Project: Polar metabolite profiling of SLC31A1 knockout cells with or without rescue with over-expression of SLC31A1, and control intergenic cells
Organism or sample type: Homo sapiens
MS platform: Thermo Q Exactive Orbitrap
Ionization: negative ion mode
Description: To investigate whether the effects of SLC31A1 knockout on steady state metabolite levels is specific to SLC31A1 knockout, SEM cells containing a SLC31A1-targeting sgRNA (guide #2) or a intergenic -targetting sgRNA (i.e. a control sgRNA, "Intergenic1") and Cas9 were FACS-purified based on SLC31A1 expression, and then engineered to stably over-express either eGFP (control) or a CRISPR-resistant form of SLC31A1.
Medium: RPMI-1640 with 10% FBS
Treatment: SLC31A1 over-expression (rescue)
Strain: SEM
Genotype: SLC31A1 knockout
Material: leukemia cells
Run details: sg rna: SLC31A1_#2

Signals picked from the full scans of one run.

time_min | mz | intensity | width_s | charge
9.43 | 215.020 | 3.9e5 | 26 | -
9.43 | 79.957 | 3.7e5 | 11 | -
9.43 | 100.934 | 3.7e5 | 19 | -
9.43 | 349.078 | 3.7e5 | 14 | -
9.43 | 164.000 | 3.5e5 | 13 | -
9.43 | 124.013 | 3.4e5 | 10 | -
9.43 | 308.062 | 3.0e5 | 13 | -
9.45 | 271.004 | 2.2e6 | 14 | -
9.45 | 344.976 | 3.3e5 | 16 | -
9.45 | 76.970 | 3.1e6 | 115 | -
9.45 | 113.036 | 2.9e6 | 13 | -
9.45 | 138.020 | 2.4e6 | 11 | -
9.45 | 222.043 | 1.1e6 | 10 | -
9.45 | 409.099 | 1.1e6 | 13 | -
9.45 | 121.041 | 6.5e5 | 35 | -
9.45 | 153.028 | 5.3e5 | 13 | -
9.45 | 197.977 | 4.1e5 | 19 | -
9.45 | 126.012 | 4.0e5 | 13 | -
9.45 | 197.979 | 3.8e5 | 10 | -
9.45 | 148.994 | 3.7e5 | 59 | -
9.45 | 478.069 | 3.3e5 | 21 | 1
9.45 | 103.999 | 2.8e5 | 56 | -
9.45 | 208.934 | 2.5e5 | 22 | -
9.48 | 231.062 | 2.6e6 | 10 | 1
9.48 | 114.020 | 1.8e6 | 13 | -
9.48 | 96.977 | 1.2e6 | 11 | -
9.48 | 187.025 | 1.2e6 | 16 | -
9.48 | 314.965 | 7.3e5 | 27 | -
9.48 | 302.099 | 6.7e5 | 10 | -
9.48 | 198.954 | 5.5e5 | 38 | -
9.48 | 168.971 | 3.0e5 | 10 | -
9.48 | 201.052 | 2.5e5 | 19 | -
9.50 | 278.043 | 7.0e5 | 11 | -
9.51 | 335.026 | 2.8e5 | 11 | -
9.53 | 682.129 | 2.5e5 | 14 | 1
9.53 | 245.030 | 6.4e5 | 24 | -
9.53 | 366.988 | 6.3e5 | 20 | -
9.53 | 170.046 | 5.8e5 | 14 | -
9.53 | 186.004 | 5.7e5 | 11 | -
9.53 | 197.996 | 3.6e5 | 26 | -
9.53 | 99.045 | 3.5e5 | 11 | -
9.53 | 193.035 | 3.1e5 | 26 | -
9.53 | 314.052 | 2.8e5 | 30 | -
9.53 | 285.082 | 2.7e5 | 10 | -
9.53 | 111.020 | 2.7e5 | 46 | -
9.53 | 154.003 | 2.5e5 | 14 | -
9.55 | 287.982 | 1.2e6 | 10 | 1
9.56 | 261.073 | 2.8e6 | 16 | 1
9.56 | 144.067 | 6.0e5 | 11 | -
9.56 | 96.985 | 3.6e5 | 42 | -
9.56 | 265.019 | 3.3e5 | 10 | -
9.56 | 125.900 | 3.2e5 | 11 | -
9.56 | 86.025 | 2.6e5 | 18 | -
9.58 | 458.903 | 1.0e6 | 50 | 1
9.59 | 258.921 | 3.2e5 | 18 | -
9.59 | 365.994 | 2.6e5 | 43 | -
9.59 | 163.113 | 2.5e5 | 26 | -
9.61 | 625.950 | 3.3e6 | 4 | 1
9.61 | 257.982 | 2.4e6 | 4 | 1
9.61 | 394.939 | 9.0e5 | 5 | -
9.61 | 259.985 | 7.5e5 | 5 | -
9.61 | 394.944 | 5.1e5 | 8 | -
9.61 | 426.955 | 4.8e5 | 8 | -
9.61 | 394.986 | 4.6e5 | 14 | -
9.61 | 416.947 | 3.2e5 | 3 | -
9.61 | 492.897 | 3.1e5 | 6 | -
9.61 | 395.000 | 3.0e5 | 6 | -
9.61 | 394.931 | 2.5e5 | 8 | -
9.61 | 172.958 | 2.1e6 | 37 | -
9.61 | 96.977 | 1.2e6 | 6 | -
9.61 | 154.947 | 6.8e5 | 38 | -
9.63 | 270.889 | 3.0e5 | 14 | -
9.64 | 195.906 | 3.4e6 | 18 | 1
9.64 | 273.883 | 1.4e6 | 13 | -
9.64 | 350.861 | 7.4e5 | 9 | 1
9.64 | 563.985 | 5.2e5 | 16 | 1
9.64 | 117.929 | 4.8e5 | 18 | -
9.67 | 104.035 | 2.7e6 | 6 | -
9.67 | 460.961 | 1.6e6 | 6 | 1
9.67 | 192.911 | 1.1e6 | 16 | -
9.67 | 196.903 | 8.0e5 | 18 | -
9.67 | 277.943 | 6.4e5 | 40 | -
9.67 | 274.881 | 6.1e5 | 13 | -
9.67 | 236.988 | 5.2e5 | 24 | -
9.67 | 390.982 | 5.2e5 | 13 | -
9.67 | 403.942 | 4.0e5 | 6 | -
9.67 | 138.986 | 4.0e5 | 13 | -
9.67 | 197.979 | 3.5e5 | 6 | -
9.67 | 375.998 | 3.2e5 | 9 | 1
9.67 | 444.966 | 3.1e5 | 8 | -
9.67 | 332.976 | 3.0e5 | 19 | -
9.69 | 422.004 | 3.0e5 | 8 | -
9.69 | 243.062 | 1.2e6 | 18 | 1
9.69 | 185.987 | 1.2e6 | 14 | -
9.69 | 122.025 | 6.3e5 | 545 | -
9.69 | 175.025 | 6.1e5 | 16 | -
9.69 | 562.056 | 5.0e5 | 8 | 1
9.69 | 396.998 | 3.8e5 | 11 | 1
9.69 | 192.023 | 3.8e5 | 22 | -
9.69 | 204.051 | 2.7e5 | 18 | -
9.69 | 290.945 | 2.5e5 | 19 | -
9.72 | 102.056 | 3.0e6 | 5 | -
9.72 | 233.030 | 2.2e6 | 30 | 1
9.72 | 229.046 | 1.2e6 | 11 | 1
9.72 | 535.028 | 8.8e5 | 23 | 1
9.72 | 177.040 | 7.3e5 | 13 | -
9.72 | 197.996 | 5.0e5 | 8 | -
9.72 | 219.051 | 4.8e5 | 14 | -
9.72 | 279.036 | 4.7e5 | 15 | -
9.72 | 235.046 | 4.4e5 | 9 | -
9.72 | 428.932 | 3.5e5 | 35 | -
9.72 | 335.079 | 3.5e5 | 6 | -
9.72 | 201.040 | 3.4e5 | 18 | -
9.72 | 344.976 | 3.3e5 | 6 | -
9.72 | 363.038 | 3.1e5 | 8 | -
9.72 | 226.036 | 3.1e5 | 6 | -
9.72 | 110.991 | 3.0e5 | 26 | -
9.72 | 83.014 | 2.9e5 | 8 | -
9.72 | 259.057 | 2.9e5 | 10 | -
9.72 | 220.046 | 2.6e5 | 10 | -
9.72 | 331.088 | 2.5e5 | 5 | -
9.74 | 309.019 | 5.4e5 | 8 | -
9.75 | 189.040 | 2.1e6 | 29 | -
9.75 | 321.046 | 1.1e6 | 12 | 1
9.75 | 263.041 | 8.8e5 | 14 | 1
9.75 | 216.051 | 8.2e5 | 19 | -
9.75 | 111.009 | 6.5e5 | 19 | -
9.75 | 197.977 | 5.0e5 | 21 | -
9.75 | 299.908 | 4.5e5 | 14 | -
9.75 | 305.051 | 4.4e5 | 26 | -
9.75 | 294.993 | 4.3e5 | 13 | -
9.75 | 136.994 | 4.0e5 | 50 | -
9.75 | 109.041 | 3.9e5 | 58 | -
9.75 | 153.030 | 3.7e5 | 14 | -
9.75 | 259.046 | 3.7e5 | 12 | -
9.75 | 245.078 | 3.3e5 | 10 | -
9.75 | 215.067 | 3.2e5 | 8 | -
9.75 | 138.002 | 3.2e5 | 50 | -
9.75 | 275.093 | 3.2e5 | 21 | -
9.75 | 331.051 | 2.7e5 | 10 | -
9.75 | 130.023 | 2.7e5 | 21 | -
9.75 | 248.041 | 2.6e5 | 12 | -
9.75 | 110.025 | 2.5e5 | 48 | -
9.77 | 246.042 | 4.5e5 | 9 | -
9.77 | 227.961 | 3.3e5 | 13 | -
9.77 | 183.971 | 3.0e6 | 19 | -
9.77 | 201.981 | 8.9e5 | 18 | -
9.77 | 108.042 | 5.2e5 | 16 | -
9.77 | 295.918 | 4.9e5 | 18 | -
9.77 | 213.052 | 4.5e5 | 11 | -
9.77 | 130.087 | 4.3e5 | 123 | -
9.77 | 184.971 | 3.7e5 | 6 | -
9.77 | 165.960 | 3.5e5 | 8 | -
9.77 | 199.036 | 3.3e5 | 13 | -
9.77 | 152.035 | 2.8e5 | 19 | -
9.77 | 383.084 | 2.7e5 | 10 | -
9.79 | 245.971 | 2.9e6 | 20 | -
9.80 | 298.912 | 1.1e6 | 19 | 1
9.80 | 174.031 | 9.5e5 | 11 | -
9.80 | 172.025 | 6.2e5 | 8 | -
9.80 | 172.061 | 4.5e5 | 16 | -
9.80 | 323.062 | 3.4e5 | 25 | -
9.80 | 232.083 | 3.1e5 | 5 | -
9.80 | 204.004 | 3.0e5 | 14 | -
9.80 | 276.073 | 3.0e5 | 8 | -
9.80 | 232.046 | 2.9e5 | 12 | -
9.80 | 292.067 | 2.8e5 | 13 | -
9.83 | 146.039 | 2.9e6 | 8 | -
9.83 | 146.040 | 2.2e6 | 11 | -
9.83 | 152.012 | 1.9e6 | 16 | -
9.83 | 146.037 | 8.7e5 | 8 | -
9.83 | 146.092 | 8.4e5 | 11 | -
9.83 | 229.959 | 7.1e5 | 19 | -
9.83 | 146.055 | 5.8e5 | 5 | -
9.83 | 262.057 | 5.8e5 | 8 | -
9.83 | 185.969 | 5.1e5 | 26 | -
9.83 | 276.053 | 4.4e5 | 8 | -
9.83 | 228.064 | 4.0e5 | 13 | -
9.83 | 246.971 | 3.8e5 | 10 | -
9.83 | 202.072 | 3.4e5 | 13 | -
9.83 | 234.062 | 3.2e5 | 9 | -
9.83 | 77.028 | 3.0e5 | 16 | -
9.83 | 331.092 | 2.9e5 | 6 | -
9.83 | 159.041 | 2.7e5 | 11 | -
9.83 | 118.951 | 2.5e5 | 13 | -
9.85 | 286.919 | 1.2e6 | 107 | -
9.85 | 397.115 | 1.0e6 | 10 | 1
9.85 | 114.020 | 3.4e6 | 14 | -
9.85 | 146.052 | 3.3e6 | 11 | -
9.85 | 156.030 | 2.1e6 | 14 | -
9.85 | 147.043 | 2.0e6 | 11 | -
9.85 | 154.027 | 1.9e6 | 14 | -
9.85 | 174.049 | 1.6e6 | 10 | -
9.85 | 174.047 | 1.1e6 | 8 | -
9.85 | 114.056 | 1.0e6 | 91 | -
9.85 | 337.094 | 6.3e5 | 11 | -
9.85 | 184.001 | 5.6e5 | 13 | -
9.85 | 288.918 | 5.4e5 | 99 | -
9.85 | 173.980 | 4.5e5 | 13 | -
9.85 | 130.040 | 3.7e5 | 16 | -
9.85 | 226.048 | 3.0e5 | 16 | -
9.85 | 186.026 | 3.0e5 | 14 | -
9.85 | 107.066 | 2.8e5 | 8 | -
9.85 | 200.986 | 2.7e5 | 42 | -
9.87 | 659.232 | 5.8e5 | 8 | 1
9.87 | 548.192 | 4.8e5 | 8 | 1
9.87 | 681.213 | 3.9e5 | 10 | 1
9.87 | 349.019 | 3.1e5 | 11 | -
9.88 | 78.959 | 3.4e6 | 14 | -
9.88 | 122.985 | 3.2e6 | 13 | -
9.88 | 280.036 | 2.6e6 | 11 | 1
9.88 | 351.094 | 1.4e6 | 12 | 1
9.88 | 290.052 | 1.3e6 | 16 | -
9.88 | 220.032 | 1.2e6 | 12 | -
9.88 | 695.245 | 9.9e5 | 9 | 1
9.88 | 112.040 | 8.9e5 | 13 | -
9.88 | 167.035 | 6.4e5 | 16 | -
9.88 | 427.126 | 6.0e5 | 10 | -
9.88 | 306.065 | 5.5e5 | 16 | -
9.88 | 331.056 | 5.4e5 | 5 | -
9.88 | 100.040 | 5.2e5 | 19 | -
9.88 | 159.030 | 3.9e5 | 18 | -
9.88 | 200.069 | 3.8e5 | 11 | -
9.88 | 213.017 | 3.7e5 | 14 | -
9.88 | 365.125 | 3.1e5 | 13 | -
9.88 | 878.310 | 2.9e5 | 6 | -
9.88 | 512.178 | 2.5e5 | 10 | -
9.90 | 277.085 | 4.7e5 | 10 | 1
9.91 | 146.052 | 2.8e6 | 8 | -
9.91 | 174.034 | 1.6e6 | 6 | -
9.91 | 88.040 | 1.4e6 | 19 | -
9.91 | 95.962 | 1.1e6 | 14 | -
9.91 | 175.038 | 9.0e5 | 13 | -
9.91 | 201.052 | 8.7e5 | 14 | -
9.91 | 123.993 | 4.0e5 | 13 | -
9.91 | 169.047 | 3.4e5 | 13 | -
9.91 | 174.099 | 2.9e5 | 6 | -
9.91 | 144.066 | 2.9e5 | 10 | -
9.91 | 315.069 | 2.7e5 | 11 | -
9.91 | 257.041 | 2.7e5 | 8 | -
9.91 | 86.025 | 2.5e5 | 16 | -
9.91 | 498.150 | 2.5e5 | 10 | -
9.93 | 134.046 | 2.6e6 | 14 | -
9.93 | 200.056 | 1.6e6 | 13 | -
9.93 | 186.041 | 1.4e6 | 14 | -
9.93 | 246.062 | 1.1e6 | 18 | 1
9.93 | 162.041 | 4.5e5 | 18 | -
9.93 | 161.036 | 4.4e5 | 128 | -
9.93 | 278.046 | 3.9e5 | 11 | -
9.93 | 111.020 | 2.8e5 | 6 | -
9.93 | 578.031 | 2.7e5 | 14 | -
9.93 | 317.112 | 2.7e5 | 8 | -
9.96 | 300.049 | 9.9e5 | 10 | -
9.96 | 273.966 | 8.3e5 | 18 | 1
9.96 | 228.051 | 5.3e5 | 15 | -
9.96 | 869.185 | 4.5e5 | 6 | -
9.96 | 102.020 | 4.0e5 | 30 | -
9.96 | 144.030 | 3.8e5 | 32 | -
9.96 | 184.971 | 3.1e5 | 6 | -
9.96 | 305.079 | 2.6e5 | 7 | -
9.96 | 142.051 | 2.5e5 | 10 | -
9.98 | 250.057 | 2.1e6 | 19 | -
9.98 | 686.122 | 2.0e6 | 11 | -
9.98 | 334.059 | 9.3e5 | 11 | -
9.99 | 335.043 | 2.5e6 | 19 | 1
9.99 | 160.025 | 1.5e6 | 35 | -
9.99 | 334.047 | 7.5e5 | 14 | -
9.99 | 192.051 | 4.3e5 | 14 | -
9.99 | 334.126 | 3.8e5 | 11 | -
9.99 | 261.025 | 3.8e5 | 16 | -
9.99 | 381.543 | 3.4e5 | 8 | 2
9.99 | 131.083 | 3.4e5 | 14 | -
9.99 | 113.024 | 2.9e5 | 24 | -
10.01 | 481.040 | 8.1e5 | 16 | 2
10.01 | 343.091 | 4.2e5 | 10 | -
10.01 | 247.046 | 1.7e6 | 13 | 1
10.01 | 687.125 | 6.2e5 | 10 | -
10.01 | 197.977 | 5.5e5 | 14 | -
10.01 | 202.036 | 5.1e5 | 18 | -
10.01 | 231.062 | 4.6e5 | 8 | -
10.01 | 361.058 | 4.2e5 | 5 | -
10.01 | 160.061 | 3.7e5 | 11 | -
10.01 | 278.052 | 3.5e5 | 13 | -
10.01 | 339.959 | 3.3e5 | 11 | -
10.01 | 708.103 | 3.3e5 | 8 | -
10.01 | 154.003 | 3.2e5 | 11 | -
10.01 | 153.019 | 3.2e5 | 22 | -
10.01 | 688.120 | 2.8e5 | 11 | -
10.01 | 203.020 | 2.7e5 | 11 | -
10.01 | 333.047 | 2.7e5 | 13 | -
10.01 | 231.014 | 2.7e5 | 6 | -
10.01 | 267.072 | 2.6e5 | 11 | -
10.01 | 127.999 | 2.6e5 | 13 | -
10.01 | 243.027 | 2.5e5 | 6 | -
10.03 | 335.062 | 4.4e5 | 12 | -
10.04 | 277.056 | 2.1e6 | 30 | 1
10.04 | 362.054 | 1.3e6 | 9 | 1
10.04 | 378.970 | 7.9e5 | 19 | -
10.04 | 272.041 | 6.4e5 | 25 | -
10.04 | 371.064 | 6.4e5 | 21 | -
10.04 | 430.997 | 5.7e5 | 8 | 1
10.04 | 274.057 | 5.4e5 | 15 | -
10.04 | 153.990 | 4.9e5 | 13 | -
10.04 | 352.057 | 4.4e5 | 19 | -
10.04 | 275.041 | 4.4e5 | 26 | -
10.04 | 197.057 | 4.3e5 | 16 | -
10.04 | 308.062 | 3.5e5 | 19 | -
10.04 | 354.073 | 3.0e5 | 11 | -
10.04 | 459.065 | 2.8e5 | 14 | -
10.04 | 251.060 | 2.8e5 | 11 | -
10.04 | 175.018 | 2.5e5 | 14 | -
10.04 | 181.025 | 2.5e5 | 54 | -
10.04 | 327.055 | 2.5e5 | 10 | -
10.06 | 412.064 | 3.1e5 | 13 | -
10.07 | 790.938 | 1.1e6 | 32 | -
10.07 | 251.024 | 7.2e5 | 11 | -
10.07 | 394.944 | 4.1e5 | 6 | -
10.07 | 226.083 | 3.4e5 | 7 | -
10.07 | 163.113 | 3.3e5 | 61 | -
10.07 | 435.078 | 3.0e5 | 13 | -
10.09 | 602.981 | 1.4e6 | 11 | 1
10.09 | 371.019 | 3.2e5 | 8 | -
10.09 | 363.034 | 2.0e6 | 8 | 1
10.09 | 525.038 | 1.6e6 | 13 | 1
10.09 | 307.065 | 1.3e6 | 13 | -
10.09 | 675.069 | 1.2e6 | 8 | 1
10.09 | 507.062 | 1.1e6 | 12 | -
10.09 | 98.025 | 7.3e5 | 66 | -
10.09 | 364.070 | 6.8e5 | 22 | 1
10.09 | 508.054 | 5.5e5 | 12 | -
10.09 | 212.963 | 3.7e5 | 8 | -
10.09 | 683.055 | 2.8e5 | 9 | -
10.09 | 185.986 | 2.5e5 | 8 | -
10.11 | 566.979 | 2.4e6 | 6 | 1
10.11 | 397.964 | 7.8e5 | 22 | -
10.11 | 394.992 | 4.8e5 | 14 | -
10.11 | 394.938 | 4.8e5 | 28 | -
10.11 | 259.984 | 3.6e5 | 23 | -
10.12 | 343.020 | 1.2e6 | 7 | 1
10.12 | 248.984 | 6.8e5 | 10 | -
10.12 | 326.961 | 6.7e5 | 8 | -
10.12 | 136.040 | 5.6e5 | 459 | -
10.12 | 268.937 | 4.8e5 | 10 | -
10.12 | 259.057 | 4.6e5 | 13 | -
10.12 | 126.020 | 3.6e5 | 58 | -
10.12 | 276.987 | 2.8e5 | 13 | -
10.12 | 283.264 | 2.6e5 | 19 | -
10.15 | 80.965 | 1.3e6 | 101 | -
10.15 | 398.019 | 1.2e6 | 15 | 1
10.15 | 108.004 | 1.0e6 | 75 | -
10.15 | 271.932 | 7.4e5 | 10 | 1
10.15 | 348.909 | 4.6e5 | 7 | -
10.15 | 447.991 | 4.3e5 | 11 | -
10.15 | 192.988 | 3.5e5 | 11 | -
10.15 | 446.034 | 3.5e5 | 11 | -
10.15 | 110.991 | 3.5e5 | 64 | -
10.15 | 94.984 | 2.5e5 | 6 | -
10.15 | 360.971 | 2.5e5 | 5 | -
10.17 | 192.911 | 6.9e5 | 27 | -
10.17 | 466.002 | 6.8e5 | 13 | 1
10.17 | 196.903 | 4.8e5 | 29 | -
10.17 | 346.056 | 4.8e5 | 16 | -
10.17 | 197.996 | 4.3e5 | 24 | -
10.17 | 448.005 | 4.0e5 | 13 | -
10.17 | 212.020 | 3.7e5 | 19 | -
10.17 | 154.996 | 3.6e5 | 16 | -
10.17 | 259.022 | 2.9e5 | 8 | -
10.20 | 195.906 | 1.8e6 | 27 | 1
10.20 | 248.078 | 5.4e5 | 11 | -
10.20 | 337.106 | 5.3e5 | 11 | -
10.20 | 487.101 | 4.1e5 | 10 | -
10.23 | 268.030 | 4.7e5 | 12 | -
10.23 | 127.999 | 3.1e5 | 10 | -
10.23 | 258.921 | 3.0e5 | 22 | -
10.23 | 281.935 | 3.0e5 | 6 | -
10.23 | 156.001 | 2.9e5 | 27 | -
10.23 | 205.035 | 2.6e5 | 24 | -
10.25 | 396.970 | 7.7e5 | 8 | -
10.25 | 755.075 | 6.3e5 | 14 | 1
10.25 | 346.007 | 5.3e5 | 13 | -
10.25 | 429.058 | 4.8e5 | 13 | 1
10.25 | 303.035 | 4.8e5 | 15 | 2
10.25 | 117.929 | 4.6e5 | 48 | -
10.28 | 328.981 | 1.1e6 | 11 | 1
10.28 | 277.928 | 9.0e5 | 16 | -
10.28 | 273.883 | 8.2e5 | 20 | -
10.28 | 320.080 | 7.7e5 | 9 | 1
10.28 | 323.029 | 5.8e5 | 13 | 1
10.28 | 350.861 | 4.9e5 | 10 | 1
10.28 | 297.883 | 4.1e5 | 22 | -
10.28 | 260.934 | 4.1e5 | 10 | -
10.28 | 274.881 | 3.7e5 | 21 | -
10.28 | 222.062 | 3.7e5 | 14 | -
10.28 | 327.985 | 3.4e5 | 10 | -
10.28 | 277.923 | 3.0e5 | 19 | -
10.30 | 303.053 | 1.2e6 | 9 | -
10.31 | 251.004 | 1.2e6 | 10 | -
10.31 | 495.893 | 1.2e6 | 27 | -
10.31 | 628.057 | 1.1e6 | 12 | 1
10.31 | 96.977 | 1.1e6 | 45 | -
